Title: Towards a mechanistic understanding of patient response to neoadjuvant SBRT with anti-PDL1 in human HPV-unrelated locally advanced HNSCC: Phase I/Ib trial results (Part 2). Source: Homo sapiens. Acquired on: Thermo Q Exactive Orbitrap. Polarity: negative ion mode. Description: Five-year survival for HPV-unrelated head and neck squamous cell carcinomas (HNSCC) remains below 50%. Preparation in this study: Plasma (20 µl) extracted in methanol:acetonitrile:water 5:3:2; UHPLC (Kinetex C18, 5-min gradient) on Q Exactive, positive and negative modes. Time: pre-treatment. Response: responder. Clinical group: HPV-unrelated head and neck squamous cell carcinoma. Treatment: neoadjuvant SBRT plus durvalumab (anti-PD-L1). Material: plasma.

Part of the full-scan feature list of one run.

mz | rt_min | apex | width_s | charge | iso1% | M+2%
290.197 | 1.86 | 1.5e5 | 2 | - | - | -
555.350 | 1.86 | 1.0e5 | 5 | 1 | 21 | -
149.060 | 1.86 | 7.6e4 | 5 | - | - | -
272.187 | 1.86 | 4.6e4 | 2 | - | - | -
249.113 | 1.86 | 1.8e4 | 2 | - | - | -
554.303 | 1.86 | 1.7e4 | 4 | - | - | -
612.261 | 1.86 | 9.6e3 | 4 | - | - | -
157.061 | 1.86 | 9.1e3 | 3 | - | - | -
237.098 | 1.86 | 1.0e5 | 9 | - | - | -
583.256 | 1.86 | 7.7e4 | 2 | - | - | -
197.807 | 1.86 | 6.9e4 | 7 | - | - | -
251.128 | 1.86 | 6.2e4 | 2 | - | - | -
195.810 | 1.86 | 5.4e4 | 7 | - | - | -
253.144 | 1.86 | 4.4e4 | 4 | - | - | -
222.120 | 1.86 | 4.1e4 | 10 | - | - | -
199.804 | 1.86 | 3.4e4 | 7 | - | - | -
297.119 | 1.86 | 3.3e4 | 9 | - | - | -
182.988 | 1.86 | 3.2e4 | 3 | - | - | -
208.105 | 1.86 | 2.3e4 | 9 | - | - | -
209.081 | 1.86 | 2.2e4 | 2 | - | - | -
346.050 | 1.86 | 2.0e4 | 8 | - | - | -
301.166 | 1.86 | 2.0e4 | 9 | - | - | -
297.170 | 1.86 | 2.0e4 | 9 | - | - | -
127.112 | 1.86 | 2.0e4 | 3 | - | - | -
205.107 | 1.86 | 1.8e4 | 6 | - | - | -
209.118 | 1.86 | 1.7e4 | 6 | - | - | -
115.002 | 1.86 | 1.4e4 | 5 | - | - | -
134.024 | 1.86 | 1.4e4 | 2 | - | - | -
251.113 | 1.86 | 1.3e4 | 6 | - | - | -
288.182 | 1.86 | 1.1e4 | 3 | - | - | -
238.145 | 1.86 | 9.2e3 | 2 | - | - | -
84.989 | 1.86 | 8.2e3 | 2 | - | - | -
165.040 | 1.87 | 1.4e5 | 2 | - | - | -
161.099 | 1.87 | 5.9e4 | 8 | - | - | -
225.062 | 1.87 | 4.2e4 | 2 | - | - | -
123.901 | 1.87 | 1.4e4 | 6 | - | - | -
118.931 | 1.87 | 1.1e4 | 8 | - | - | -
135.019 | 1.87 | 1.1e4 | 4 | - | - | -
169.122 | 1.88 | 5.2e4 | 2 | - | - | -
223.028 | 1.88 | 2.9e4 | 2 | - | - | -
301.202 | 1.88 | 1.3e4 | 7 | - | - | -
283.104 | 1.89 | 8.9e4 | 8 | - | - | -
449.254 | 1.89 | 7.4e4 | 1 | - | - | -
569.365 | 1.89 | 5.5e4 | 9 | - | - | -
163.075 | 1.89 | 5.4e4 | 6 | - | - | -
254.176 | 1.89 | 5.2e4 | 3 | - | - | -
329.233 | 1.89 | 3.7e4 | 2 | - | - | -
225.149 | 1.89 | 3.0e4 | 2 | - | - | -
558.333 | 1.89 | 1.6e4 | 8 | - | - | -
419.151 | 1.89 | 1.2e4 | 13 | - | - | -
180.077 | 1.89 | 7.2e3 | 8 | - | - | -
325.166 | 1.90 | 3.1e4 | 2 | - | - | -
227.165 | 1.90 | 3.1e4 | 3 | - | - | -
281.176 | 1.90 | 1.1e4 | 2 | - | - | -
566.346 | 1.91 | 1.7e5 | 3 | 1 | 32 | -
534.984 | 1.91 | 1.2e5 | 2 | - | - | -
407.207 | 1.91 | 1.2e5 | 2 | - | - | -
265.108 | 1.91 | 1.1e4 | 2 | - | - | -
240.160 | 1.91 | 1.6e5 | 4 | 1 | 14 | -
802.561 | 1.91 | 1.1e5 | 14 | 1 | 48 | -
138.018 | 1.91 | 1.1e5 | 3 | - | - | -
580.362 | 1.91 | 9.6e4 | 4 | 1 | 28 | -
151.039 | 1.91 | 8.3e4 | 3 | - | - | -
201.149 | 1.91 | 8.0e4 | 3 | - | - | -
582.378 | 1.91 | 7.9e4 | 10 | 1 | 30 | -
263.129 | 1.91 | 6.8e4 | 2 | - | - | -
315.181 | 1.91 | 4.5e4 | 2 | - | - | -
357.123 | 1.91 | 2.5e4 | 11 | - | - | -
556.321 | 1.91 | 2.2e4 | 4 | - | - | -
745.550 | 1.91 | 1.8e4 | 7 | 1 | 53 | -
137.939 | 1.91 | 1.7e4 | 6 | - | - | -
468.289 | 1.91 | 1.5e4 | 12 | - | - | -
389.274 | 1.91 | 1.2e4 | 13 | - | - | -
775.597 | 1.91 | 1.2e4 | 11 | - | - | -
284.268 | 1.91 | 1.1e4 | 9 | - | - | -
281.248 | 1.91 | 1.1e4 | 8 | - | - | -
267.160 | 1.91 | 1.1e4 | 8 | - | - | -
855.659 | 1.91 | 1.0e4 | 10 | - | - | -
403.252 | 1.91 | 1.0e4 | 6 | - | - | -
311.186 | 1.91 | 9.9e3 | 3 | - | - | -
255.114 | 1.91 | 9.2e3 | 3 | - | - | -
788.545 | 1.91 | 8.6e3 | 10 | - | - | -
259.191 | 1.91 | 8.4e3 | 6 | - | - | -
325.202 | 1.91 | 8.0e3 | 4 | - | - | -
482.254 | 1.91 | 7.6e3 | 5 | - | - | -
737.538 | 1.91 | 7.6e3 | 2 | - | - | -
733.550 | 1.91 | 7.4e3 | 9 | - | - | -
219.105 | 1.92 | 8.8e4 | 2 | - | - | -
747.566 | 1.92 | 8.4e4 | 11 | 1 | 41 | 13
365.164 | 1.92 | 7.0e4 | 13 | - | - | -
826.561 | 1.92 | 6.9e4 | 15 | 1 | 50 | -
453.271 | 1.92 | 6.6e4 | 22 | 1 | 30 | -
830.592 | 1.92 | 5.2e4 | 14 | 1 | 52 | 25
135.944 | 1.92 | 5.0e4 | 6 | - | - | -
761.582 | 1.92 | 4.5e4 | 9 | 1 | 47 | 16
817.580 | 1.92 | 2.9e4 | 13 | - | - | -
295.086 | 1.92 | 2.8e4 | 10 | - | - | -
818.589 | 1.92 | 2.7e4 | 15 | 1 | 36 | -
844.606 | 1.92 | 2.5e4 | 16 | 1 | 52 | -
299.186 | 1.92 | 2.3e4 | 9 | - | - | -
